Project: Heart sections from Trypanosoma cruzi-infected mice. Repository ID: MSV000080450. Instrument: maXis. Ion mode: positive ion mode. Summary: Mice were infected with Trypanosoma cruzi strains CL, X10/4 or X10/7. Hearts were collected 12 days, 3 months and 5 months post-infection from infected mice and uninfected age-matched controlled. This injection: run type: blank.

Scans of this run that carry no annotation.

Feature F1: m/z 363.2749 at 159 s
75.025 13
137.007 40
138.986 15
153.003 46
155.019 41
156.998 22
171.014 100
172.016 15
251.152 13
363.280 13

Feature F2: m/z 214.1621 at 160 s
75.025 16
77.003 19
77.040 8
79.020 100
80.019 5
95.016 9
115.054 7
117.070 7
118.075 6
135.082 8

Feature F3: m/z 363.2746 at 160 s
75.025 8
121.012 17
137.007 29
138.990 6
153.002 21
154.001 6
155.019 26
156.995 7
171.013 100
172.014 5

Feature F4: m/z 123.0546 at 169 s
78.032 10
80.049 100
96.045 8
107.033 6
123.053 57

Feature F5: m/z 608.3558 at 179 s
84.079 3
85.098 2
86.096 48
87.098 4
98.983 4
104.109 3
124.999 41
184.072 100
185.075 5
608.351 3

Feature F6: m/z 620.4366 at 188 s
81.069 5
86.096 36
98.983 5
104.105 4
124.998 48
184.072 100
185.076 3
242.289 4
339.287 6
341.311 3

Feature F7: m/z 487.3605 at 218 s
86.096 7
92.054 10
109.063 8
123.053 9
123.080 11
133.100 9
184.079 22
207.015 9
271.116 10
487.361 100

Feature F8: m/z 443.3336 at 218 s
80.047 6
98.987 7
99.103 7
110.033 8
147.078 7
192.996 7
245.027 6
286.216 8
322.905 7
443.333 100

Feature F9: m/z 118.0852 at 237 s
94.942 12
96.900 6
118.086 100

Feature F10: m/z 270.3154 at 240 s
85.100 11
97.065 5
106.981 9
117.071 11
184.072 9
225.145 11
264.963 10
270.317 100

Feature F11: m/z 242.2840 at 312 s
80.951 15
107.060 14
113.019 9
129.049 31
146.089 15
185.135 10
198.071 13
225.167 18
240.726 10
242.286 100

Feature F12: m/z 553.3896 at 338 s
86.095 13
105.045 9
184.074 25
189.169 9
210.996 9
219.958 12
313.182 100
314.188 10
550.640 10
553.395 96

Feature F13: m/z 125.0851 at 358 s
80.054 25
81.052 22
83.061 100
84.062 18
107.065 9
109.038 17

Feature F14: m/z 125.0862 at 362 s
81.050 17
82.064 11
83.060 100
84.052 15
91.052 14
125.084 87

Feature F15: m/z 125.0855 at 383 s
81.051 11
83.060 100
84.053 29
91.041 21
96.042 12
107.059 42
108.061 12
109.086 13

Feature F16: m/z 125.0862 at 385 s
83.060 100
84.044 27
84.061 37
95.058 6
97.072 9
107.060 25
125.085 95

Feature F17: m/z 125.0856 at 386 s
79.035 12
80.047 14
81.013 13
83.060 100
84.056 40
91.053 13
96.042 17
108.062 14
118.962 10
125.083 95

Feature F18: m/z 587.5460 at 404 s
81.073 6
85.064 9
95.085 6
124.999 8
137.005 6
184.076 7
283.276 6
373.857 6
398.196 7
587.546 100

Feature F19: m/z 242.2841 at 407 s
114.983 6
129.047 23
132.054 7
161.103 8
162.103 8
165.083 8
168.056 7
171.078 7
181.124 10
242.286 100

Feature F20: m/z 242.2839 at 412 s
113.019 7
129.047 34
131.027 8
133.025 8
153.091 7
158.047 6
188.121 11
199.095 7
224.177 12
242.286 100

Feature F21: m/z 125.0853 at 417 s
78.032 10
81.053 8
83.059 100
84.054 33
97.044 6
107.059 35
125.084 69

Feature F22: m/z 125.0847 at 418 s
81.052 5
83.060 100
84.051 16
107.060 41
109.060 4
125.083 60

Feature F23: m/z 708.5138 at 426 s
251.045 26
327.075 66
383.141 60
439.204 69
440.208 25
495.267 100
496.268 22
551.329 55
607.390 37
663.455 27

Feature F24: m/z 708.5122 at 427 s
251.045 36
327.078 100
383.139 79
439.201 77
495.266 94
496.270 23
551.329 47
552.332 20
607.392 40
663.455 25

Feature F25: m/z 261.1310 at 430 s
93.070 30
117.055 12
147.110 9
155.062 17
160.108 19
175.138 15
189.145 17
218.190 13
221.122 8
261.129 100

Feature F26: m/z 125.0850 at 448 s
82.048 12
82.065 9
83.060 100
84.055 50
84.078 9
85.040 7
98.057 8
107.058 19
108.042 11
125.082 73

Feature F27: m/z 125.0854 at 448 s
80.050 9
81.052 4
83.060 90
84.041 4
84.063 14
97.062 4
107.060 10
109.060 7
125.083 100

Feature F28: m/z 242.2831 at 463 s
95.005 22
129.053 29
130.042 9
131.022 9
134.038 12
187.093 12
200.118 11
216.144 10
226.177 13
242.286 100

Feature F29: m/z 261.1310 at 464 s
107.060 14
109.082 8
123.068 15
136.085 15
136.102 9
178.119 8
188.064 9
204.132 12
259.166 8
261.129 100

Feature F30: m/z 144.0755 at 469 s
84.043 11
85.039 56
116.966 7
121.966 100
144.075 7

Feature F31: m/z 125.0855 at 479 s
80.048 16
81.053 8
82.063 7
83.060 100
84.056 35
97.076 5
101.016 13
107.060 35
123.088 5
125.085 86

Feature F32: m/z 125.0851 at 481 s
81.056 22
82.065 8
83.058 75
83.081 6
84.044 15
84.063 15
107.062 21
108.055 15
113.035 8
125.087 100

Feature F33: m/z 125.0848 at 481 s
80.046 11
81.054 7
82.065 6
83.060 100
84.044 14
84.058 26
84.077 7
85.066 8
107.059 20
125.081 72

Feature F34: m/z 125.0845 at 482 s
81.052 11
82.063 6
83.060 100
84.059 10
85.053 7
97.074 12
105.042 6
107.063 18
109.059 4
125.082 57

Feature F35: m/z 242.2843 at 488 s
79.003 8
81.073 7
95.013 9
111.037 7
113.016 7
145.042 19
200.121 7
211.108 7
225.147 7
242.286 100

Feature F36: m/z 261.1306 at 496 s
124.113 10
131.088 13
160.071 8
171.078 7
175.100 7
177.115 8
203.106 11
261.130 100

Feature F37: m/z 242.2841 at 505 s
94.066 11
95.018 10
107.076 9
113.019 16
129.045 15
132.043 10
133.064 10
137.084 16
225.156 10
242.287 100

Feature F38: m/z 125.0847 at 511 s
80.049 6
83.059 100
84.060 9
107.062 22
109.061 3
110.080 5
125.082 48

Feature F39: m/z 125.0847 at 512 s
81.052 4
81.068 3
82.065 3
83.060 100
84.046 10
84.055 11
85.060 3
107.000 3
107.061 19
125.086 42

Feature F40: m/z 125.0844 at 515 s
79.053 5
80.049 8
82.935 4
83.060 100
84.040 10
84.056 21
107.061 34
109.070 6
116.970 5
125.085 57

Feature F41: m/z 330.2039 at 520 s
83.060 100
107.060 30
124.086 72
125.073 30
128.955 12
138.096 14
148.084 16
157.008 15
165.115 15
207.119 34

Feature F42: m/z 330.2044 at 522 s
83.060 45
84.043 14
107.060 32
124.087 100
137.058 13
165.114 69
167.085 14
184.093 14
207.128 47
283.151 14

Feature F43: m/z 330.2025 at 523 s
80.049 22
83.060 92
91.055 15
107.059 35
124.084 85
148.085 67
149.073 16
165.111 100
207.133 16
239.099 15

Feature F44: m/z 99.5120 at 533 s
74.934 16
74.995 14
79.007 23
89.949 13
92.949 24
97.011 100
98.010 14

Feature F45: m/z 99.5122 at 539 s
92.950 40
93.008 51
96.012 40
97.008 100
98.007 44

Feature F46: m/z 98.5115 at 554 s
84.002 30
87.003 100
87.995 21
90.952 16
93.004 38
95.011 10
96.008 54

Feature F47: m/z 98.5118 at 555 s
84.003 12
87.004 59
90.949 33
93.010 13
94.007 10
95.953 8
96.009 100
96.056 4
97.007 4

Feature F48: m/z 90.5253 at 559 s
75.997 88
81.933 52
87.005 100

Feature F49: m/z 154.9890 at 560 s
74.934 12
88.952 11
90.946 100
102.968 10
103.957 13
108.958 21
111.955 12
113.963 30
115.004 12
131.975 50

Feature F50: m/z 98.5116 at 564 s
84.003 21
87.005 68
90.950 22
96.010 100

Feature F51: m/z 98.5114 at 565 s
74.987 14
80.049 21
87.003 77
88.002 5
90.944 26
95.012 19
96.007 100
97.007 18
